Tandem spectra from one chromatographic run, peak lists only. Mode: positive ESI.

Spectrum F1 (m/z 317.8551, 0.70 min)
201.9357 187
185.9614 149
170.9887 37
169.9858 999
156.0421 170
140.0682 291
112.8960 54
96.9222 47
80.9484 31

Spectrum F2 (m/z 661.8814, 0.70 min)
332.9564 30
257.1469 90
201.9354 73
185.9603 138
169.9855 75
158.0401 59
157.0458 48
156.0421 786
141.0717 49
140.0681 999
112.8960 52
74.0971 41

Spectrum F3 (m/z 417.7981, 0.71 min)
303.1399 139
301.2842 40
300.9875 49
240.2321 96
196.8685 43
185.9607 754
169.9857 312
156.0421 472
140.0681 999
118.0865 60
112.8960 71
98.9193 44
96.9222 152
80.9484 67

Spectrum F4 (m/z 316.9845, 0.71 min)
201.9357 79
185.9614 153
169.9857 999
140.0681 264
80.9484 41

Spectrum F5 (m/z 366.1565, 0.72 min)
366.1543 58
250.0769 95
249.0753 999
203.9327 71
201.9361 84
187.9574 71
185.9608 98
169.9857 171
156.0420 278
140.0681 305
114.8932 77
112.8960 101
96.9221 77
80.9484 68

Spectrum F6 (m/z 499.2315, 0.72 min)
383.1512 72
382.1490 513
265.0698 158
257.1470 73
217.9109 64
201.9352 125
185.9603 187
169.9857 222
156.0420 344
141.0717 51
140.0681 999
114.8934 50
112.8960 95
80.9484 71

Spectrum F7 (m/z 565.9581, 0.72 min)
332.9568 65
316.9831 48
257.1471 54
201.9354 71
185.9602 236
169.9856 162
156.0420 646
141.0717 39
140.0681 999
112.8960 49

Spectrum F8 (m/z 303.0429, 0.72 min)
187.9576 32
185.9615 209
156.0421 470
140.0682 999
80.9484 44

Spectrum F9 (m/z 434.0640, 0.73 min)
316.9829 49
201.9354 90
185.9604 97
169.9858 191
156.0421 390
141.0718 33
140.0682 999
112.8960 46

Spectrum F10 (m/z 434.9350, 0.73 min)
316.9831 81
201.9354 92
185.9604 170
169.9857 349
156.0421 621
141.0717 60
140.0681 999
112.8960 51
96.9222 32

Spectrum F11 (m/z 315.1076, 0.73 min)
257.1471 238
198.0528 84
156.0421 102
141.0717 49
140.0681 999
82.9455 45
80.9484 116

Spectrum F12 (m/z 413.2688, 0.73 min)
413.2663 99
301.1408 68
185.9611 94
169.9858 337
156.0421 266
148.0038 78
141.0718 83
140.0682 999
112.8960 83
98.9195 33
96.9222 66
80.9484 43

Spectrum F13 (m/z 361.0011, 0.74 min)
303.1399 39
214.0062 64
185.9608 257
169.9858 141
156.0421 721
141.0719 30
140.0681 999
96.9222 38

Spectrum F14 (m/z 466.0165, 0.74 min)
203.9325 38
201.9354 132
187.9571 53
185.9604 299
171.9807 34
169.9858 148
157.0459 31
156.0421 999
141.0717 44
140.0682 723
112.8960 34
96.9222 37

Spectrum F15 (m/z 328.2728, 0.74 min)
212.1950 55
211.1917 999
201.9357 112
182.0787 35
180.8945 180
166.0839 44
164.9205 107
156.0421 83
153.9908 55
140.0682 399
118.0865 112
98.9846 51
96.9222 43
80.9484 30

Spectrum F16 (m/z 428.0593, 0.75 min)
185.9610 123
169.9858 66
156.0421 445
140.0682 999

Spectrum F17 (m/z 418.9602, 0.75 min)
301.2852 68
257.1471 52
240.2322 177
219.0830 44
185.9608 124
169.9858 210
156.0421 671
141.0718 42
140.0682 999
118.0865 114
96.9222 32

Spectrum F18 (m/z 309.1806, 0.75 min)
309.1767 69
191.1136 105
191.0770 42
169.9857 348
166.0838 999
162.9977 60
162.0501 66
156.0422 85
141.0715 42
140.0681 805
134.0189 39
120.0033 59
118.0865 315
80.9484 36

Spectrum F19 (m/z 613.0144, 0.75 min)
332.9569 50
316.9833 42
257.1471 63
201.9352 99
185.9600 185
169.9858 98
158.0398 35
157.0458 32
156.0421 793
141.0717 42
140.0681 999

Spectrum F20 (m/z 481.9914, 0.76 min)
257.1472 37
249.0755 34
219.0829 152
217.9109 32
203.9324 46
201.9353 159
187.9573 146
185.9602 268
171.9809 51
169.9858 261
157.0458 47
156.0421 999
141.0717 49
140.0682 699

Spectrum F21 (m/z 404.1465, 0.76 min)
404.1518 31
257.1470 308
219.0828 37
169.9857 216
156.0421 114
141.0717 49
140.0681 999

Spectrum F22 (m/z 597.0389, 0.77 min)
332.9560 43
316.9836 50
201.9349 55
185.9601 143
169.9857 83
156.0421 501
141.0717 42
140.0682 999

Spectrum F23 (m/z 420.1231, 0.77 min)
294.9891 34
278.9935 37
257.1471 297
241.2355 39
185.9605 114
169.9858 661
156.0421 248
148.0038 32
141.0718 45
140.0681 999
118.0865 44

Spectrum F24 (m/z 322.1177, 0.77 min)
262.0711 36
214.0062 57
197.1010 48
191.0766 46
185.9612 43
176.1232 32
176.0657 44
175.1190 999
169.9859 37
156.0422 33
140.0682 285
118.0865 102
60.0564 38

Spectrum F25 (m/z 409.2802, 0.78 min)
292.1978 57
263.0977 73
262.9983 45
245.9542 45
219.0831 71
201.9353 86
185.9606 123
175.1190 372
169.9858 183
160.0345 146
156.0422 174
148.0345 96
140.0682 301
118.0865 999

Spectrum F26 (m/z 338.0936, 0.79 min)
279.0862 54
278.0478 51
229.9802 89
219.0830 90
197.1010 77
192.0244 506
191.1136 44
191.0767 139
191.0405 98
179.0905 52
175.1190 999
169.9859 219
140.0682 325
60.0565 48

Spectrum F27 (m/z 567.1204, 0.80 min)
405.0237 138
316.9826 127
278.9932 63
263.0979 54
257.1472 255
229.9800 59
214.0064 70
201.9355 75
185.9606 277
175.1189 50
169.9859 408
156.0421 393
141.0717 57
140.0682 999

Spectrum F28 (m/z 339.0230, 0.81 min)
321.0538 77
229.9802 149
214.0062 44
197.1011 30
192.0244 999
191.0769 43
191.0404 35
176.1230 31
175.1190 369
174.9980 61
174.0139 54
169.9859 335
140.0683 116

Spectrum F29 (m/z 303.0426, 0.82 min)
243.9803 81
241.2356 235
222.0284 50
204.0178 44
192.0244 48
184.9796 128
178.0588 53
175.1191 46
169.9858 91
156.0422 599
140.0683 999
134.9819 50
129.1024 49
86.0970 49

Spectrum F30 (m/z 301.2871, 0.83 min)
301.2848 39
283.0208 77
260.1163 38
241.9811 79
241.2355 80
240.2321 999
192.0243 468
174.0139 32
171.9891 31
169.9858 350
153.9909 74

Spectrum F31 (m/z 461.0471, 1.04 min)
235.0392 50
234.0365 999
200.0488 33
148.0604 143
147.1126 33
130.0500 52
129.1024 39
127.0325 184
86.0970 45

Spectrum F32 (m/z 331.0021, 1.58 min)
302.8667 51
270.2697 42
269.2667 370
268.2633 51
258.8768 46
176.9892 83
174.9923 48
98.9846 999

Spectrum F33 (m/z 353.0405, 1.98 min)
353.0408 55
266.8959 46
202.0637 40
201.0566 359
168.0768 32
128.0407 115
127.0326 999
114.0249 41
101.0602 31

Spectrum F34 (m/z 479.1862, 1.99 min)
479.1814 54
313.1639 89
312.1602 999
148.0607 35
148.0038 102
145.9882 112
129.1023 38
86.0970 49
70.0658 45

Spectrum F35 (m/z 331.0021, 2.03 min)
302.8665 52
270.2703 39
269.2667 367
268.2631 54
258.8773 43
176.9892 84
174.9922 50
98.9846 999

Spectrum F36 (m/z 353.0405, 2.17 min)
353.0403 57
336.3089 48
335.3056 193
281.2589 38
266.8969 45
265.2354 76
264.2321 432
202.0640 43
201.0566 388
168.0769 38
128.0408 102
127.0326 999
114.0249 42
72.0814 241

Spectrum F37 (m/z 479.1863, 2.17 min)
479.1808 54
313.1637 76
312.1602 999
148.0040 104
145.9885 111
86.0970 56

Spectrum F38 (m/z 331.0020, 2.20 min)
302.8669 52
270.2699 36
269.2667 355
268.2635 57
258.8770 39
176.9891 79
174.9922 52
98.9846 999

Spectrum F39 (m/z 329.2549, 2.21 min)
329.2546 105
269.2667 52
268.2634 693
176.9892 45
175.1189 85
174.9922 94
158.0924 86
98.9846 999

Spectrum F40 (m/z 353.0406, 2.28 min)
353.0404 49
336.3104 35
335.3059 133
281.2586 37
276.8701 38
266.8957 43
265.2354 49
264.2322 257
202.0642 45
201.0566 389
128.0411 85
127.0326 999
114.0246 33
72.0815 132

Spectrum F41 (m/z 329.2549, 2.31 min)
329.2546 119
269.2668 59
268.2634 864
176.9891 41
175.1190 93
174.9921 99
158.0924 98
98.9846 999
60.0564 33

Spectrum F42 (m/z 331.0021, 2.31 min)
302.8668 64
270.2697 42
269.2668 370
268.2631 49
258.8773 44
176.9892 82
174.9922 46
98.9846 999

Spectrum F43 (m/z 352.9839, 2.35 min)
335.3058 54
276.8707 35
266.8958 32
264.2319 132
202.0644 42
201.0567 385
128.0408 116
127.0327 999
114.0251 33
101.0603 32
72.0816 65

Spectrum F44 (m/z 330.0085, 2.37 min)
269.2667 204
268.2634 999
176.9892 45
175.1189 76
174.9921 66
158.0924 73
98.9846 870

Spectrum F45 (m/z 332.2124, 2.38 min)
332.2126 999
322.8385 35
304.8640 127
303.8654 53
286.8541 39
270.2704 163
269.2676 50
261.8557 75
260.8748 121
251.9634 44
176.9892 65
129.1024 44
100.9887 35
98.9846 746

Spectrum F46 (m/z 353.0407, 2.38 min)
353.0406 53
335.3058 75
276.8705 39
266.8967 45
264.2318 149
202.0640 49
201.0567 393
168.0766 34
128.0411 99
127.0327 999
114.0250 32
72.0815 99

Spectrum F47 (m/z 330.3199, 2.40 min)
302.8665 59
269.2666 412
268.2633 666
258.8775 46
176.9890 71
174.9922 52
98.9846 999

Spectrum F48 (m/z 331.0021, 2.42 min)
302.8668 68
270.2697 44
269.2667 394
268.2634 58
258.8771 48
176.9891 84
174.9922 45
98.9846 999

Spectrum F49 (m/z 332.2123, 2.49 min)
332.2123 999
322.8395 40
304.8650 142
303.8677 47
286.8535 39
270.2697 201
264.8787 54
261.8564 69
260.8752 112
251.9633 58
176.9893 64
129.1021 47
100.9887 44
98.9846 807

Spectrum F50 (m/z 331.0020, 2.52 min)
302.8666 63
270.2697 36
269.2668 400
268.2635 54
258.8773 54
176.9890 80
174.9924 53
98.9846 999

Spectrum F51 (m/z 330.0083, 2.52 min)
269.2668 202
268.2634 999
176.9892 45
175.1189 32
174.9921 59
158.0925 31
98.9846 930

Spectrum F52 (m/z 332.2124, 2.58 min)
332.2124 999
322.8391 31
304.8645 119
303.8672 41
270.2701 190
269.2682 53
261.8560 74
260.8751 105
251.9635 45
176.9894 66
129.1023 38
100.9885 37
98.9846 807
86.0969 32

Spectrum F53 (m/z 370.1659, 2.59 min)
370.1658 201
355.0701 79
311.1464 54
310.1447 999
303.0211 42
299.0627 36
285.0095 292
276.8703 43
268.9795 41
190.1081 39
148.0036 72
145.9882 64
91.0579 444
73.0475 114

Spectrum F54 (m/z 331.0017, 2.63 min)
302.8671 66
270.2695 36
269.2668 365
268.2635 50
258.8772 47
176.9891 84
174.9923 53
98.9846 999

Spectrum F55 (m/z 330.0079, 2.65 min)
269.2668 212
268.2634 999
176.9892 46
174.9923 59
98.9846 862

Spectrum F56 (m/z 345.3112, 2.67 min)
345.3112 40
331.8488 44
287.1473 42
286.1453 70
285.2616 56
284.2583 999
283.2456 72
276.8694 121
266.2475 78
201.0571 41
155.0815 41
127.0325 44
122.0713 60
98.9845 47

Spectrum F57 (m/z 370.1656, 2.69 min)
370.1654 162
355.0697 31
311.1481 55
310.1447 999
285.0096 121
148.0039 84
145.9883 66
91.0579 171
73.0474 43

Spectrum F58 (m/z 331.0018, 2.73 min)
302.8669 70
270.2701 44
269.2667 420
268.2636 58
258.8772 56
176.9891 82
174.9923 47
98.9846 999

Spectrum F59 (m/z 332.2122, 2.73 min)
332.2123 999
322.8383 41
304.8643 162
303.8671 58
286.8544 46
270.2698 187
269.2668 51
261.8564 87
260.8754 121
259.8777 39
251.9634 39
176.9891 76
129.1022 41
98.9846 777

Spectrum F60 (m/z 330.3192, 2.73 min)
302.8667 62
269.2667 475
268.2633 718
258.8769 51
176.9890 78
174.9921 49
98.9846 999

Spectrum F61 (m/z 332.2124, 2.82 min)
332.2125 999
304.8642 148
303.8677 53
286.8542 46
270.2697 188
269.2662 50
261.8559 57
260.8757 100
259.8776 43
251.9634 40
176.9889 63
98.9845 869
67.0262 61

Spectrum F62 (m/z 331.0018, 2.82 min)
302.8669 75
270.2698 45
269.2667 407
268.2633 69
258.8771 53
176.9890 83
174.9921 53
98.9846 999

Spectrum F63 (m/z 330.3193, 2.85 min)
302.8667 70
269.2667 543
268.2634 676
258.8771 60
176.9891 79
174.9922 60
98.9846 999

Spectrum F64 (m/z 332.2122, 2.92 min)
332.2125 999
322.8387 42
304.8646 179
303.8665 49
286.8543 47
270.2696 204
269.2660 70
264.8795 50
261.8546 66
260.8749 148
251.9634 45
176.9886 89
100.9885 46
98.9846 906

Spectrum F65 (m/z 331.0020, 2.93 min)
302.8668 62
270.2698 45
269.2667 461
268.2634 60
258.8769 62
176.9890 87
174.9920 49
98.9846 999

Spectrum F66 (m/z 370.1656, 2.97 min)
370.1654 161
311.1485 62
310.1447 999
285.0095 79
148.0039 80
145.9883 68
91.0579 127

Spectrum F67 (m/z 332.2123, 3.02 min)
332.2124 999
304.8648 141
303.8684 49
286.8549 45
270.2698 201
269.2669 64
261.8562 50
260.8745 119
259.8779 31
251.9634 34
176.9887 71
100.9885 32
98.9846 800
67.0246 57

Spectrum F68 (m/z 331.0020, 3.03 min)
302.8669 80
270.2698 52
269.2668 458
268.2634 75
258.8770 71
176.9892 86
174.9921 43
98.9846 999

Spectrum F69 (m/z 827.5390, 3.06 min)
470.2784 131
442.2822 74
425.2545 47
413.2546 277
368.2333 171
357.1919 215
300.1708 264
284.1966 291
272.1763 452
227.1751 316
199.1804 203
171.1123 80
159.0917 999
86.0970 345

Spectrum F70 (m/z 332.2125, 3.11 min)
332.2126 999
322.8383 36
304.8651 184
303.8685 51
286.8547 52
270.2698 254
269.2672 50
261.8560 59
260.8748 133
251.9636 41
176.9893 91
116.9952 35
100.9887 49
98.9846 976

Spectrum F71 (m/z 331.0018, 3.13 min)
302.8667 72
270.2700 47
269.2668 445
268.2635 64
258.8772 58
176.9891 86
174.9924 47
98.9846 999

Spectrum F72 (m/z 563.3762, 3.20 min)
563.3772 999
428.6537 10
427.3832 13
384.1467 12
129.1021 11
97.9212 9
84.0811 10
70.0660 9

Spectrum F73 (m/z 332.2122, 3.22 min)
332.2128 999
304.8649 156
303.8671 49
286.8536 42
270.2698 239
270.2067 36
269.2658 61
261.8546 62
260.8749 129
259.8771 43
176.9893 90
100.9887 36
98.9847 823
66.9480 73

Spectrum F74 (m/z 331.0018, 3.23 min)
302.8668 78
270.2696 55
269.2668 490
268.2634 83
258.8774 65
176.9892 92
174.9921 52
98.9846 999

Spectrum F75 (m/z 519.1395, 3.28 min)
415.0358 37
359.0296 129
350.0768 36
344.9772 301
300.0612 64
299.0615 999
281.0503 104
239.0950 59
167.0554 338
149.0450 133
91.0578 291
86.0969 39
73.0473 53
70.0657 33

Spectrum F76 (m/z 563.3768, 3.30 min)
563.3774 999
513.6177 11
338.4059 10
140.1536 11
103.9972 11
91.0581 10
70.0660 18

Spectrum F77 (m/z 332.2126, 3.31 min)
332.2126 999
304.8645 131
303.8690 55
286.8541 49
270.2700 242
269.2665 51
261.8561 43
260.8741 138
259.8780 38
251.9640 33
176.9888 98
100.9888 37
98.9846 854

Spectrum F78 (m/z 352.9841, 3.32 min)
352.9839 32
276.8701 66
274.9797 47
266.8962 41
202.0642 44
201.0567 358
168.0770 37
139.0156 31
128.0406 109
127.0326 999
102.0634 31
101.0600 63

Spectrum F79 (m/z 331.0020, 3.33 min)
302.8668 98
270.2701 61
269.2668 630
268.2635 89
258.8770 84
176.9892 88
174.9923 50
98.9846 999

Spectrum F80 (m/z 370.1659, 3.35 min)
370.1652 172
355.0705 43
311.1481 60
310.1446 999
299.0618 32
285.0098 251
276.8692 36
268.9785 30
148.0039 86
145.9882 69
91.0579 349
73.0475 89

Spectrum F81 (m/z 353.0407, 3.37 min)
353.0405 52
276.8694 58
266.8955 35
202.0636 42
201.0566 380
128.0410 105
127.0326 999
114.0249 38
101.0603 59
66.9574 63
59.0499 34

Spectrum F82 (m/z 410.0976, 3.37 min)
410.0983 66
364.0915 35
351.0789 75
350.0762 999
348.0603 103
231.9626 43
101.0601 176

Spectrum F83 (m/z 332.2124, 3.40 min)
332.2125 999
322.8385 41
304.8650 157
303.8687 61
286.8542 38
270.2699 229
269.2669 74
261.8568 42
260.8749 141
259.8776 40
251.9634 28
176.9895 51
100.9886 30
98.9846 538

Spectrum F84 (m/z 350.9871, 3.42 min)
350.9868 191
337.9002 36
322.8369 37
290.1584 199
274.9797 160
274.8716 354
272.9827 85
256.8621 33
242.8971 32
212.8721 40
196.9750 33
139.0154 167
101.0601 999
59.0500 112

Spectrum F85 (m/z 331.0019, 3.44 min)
302.8668 97
270.2698 76
269.2668 703
268.2634 105
258.8771 74
176.9891 79
174.9921 50
98.9846 999
85.0289 114

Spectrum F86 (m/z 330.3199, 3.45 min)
302.8668 76
269.2667 634
268.2634 999
258.8774 67
176.9890 57
174.9922 42
98.9846 696
85.0290 123

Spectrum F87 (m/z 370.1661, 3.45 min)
370.1656 179
355.0703 78
328.1454 32
311.1487 57
310.1447 999
303.0205 43
299.0630 32
285.0096 292
276.8699 43
268.9782 53
148.0040 81
145.9885 67
91.0579 410
73.0474 108

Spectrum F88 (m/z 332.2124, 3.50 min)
332.2126 999
304.8641 158
303.8676 48
286.8546 46
270.2699 223
269.2667 82
268.2632 38
261.8564 43
260.8750 141
259.8779 37
176.9891 52
98.9846 674
86.0322 49
85.0290 148

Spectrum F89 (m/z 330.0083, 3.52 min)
269.2666 199
268.2633 999
174.9921 36
98.9845 550
85.0289 102

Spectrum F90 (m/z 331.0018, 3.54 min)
302.8671 84
271.1903 53
270.2700 58
269.2667 575
268.2634 83
258.8771 69
176.9891 80
174.9922 54
98.9846 999
85.0289 305
60.0816 35

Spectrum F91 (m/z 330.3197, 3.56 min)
302.8672 90
271.1898 81
269.2666 716
268.2633 856
258.8769 68
176.9890 71
174.9921 55
98.9846 999
85.0289 404
60.0815 43

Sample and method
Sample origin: Bathymodiolus gladius
Instrument: Q Exactive
Preparation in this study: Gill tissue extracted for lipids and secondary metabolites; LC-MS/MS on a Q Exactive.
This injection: material: gill tissue
Title: Bathymodiolus comp
MassIVE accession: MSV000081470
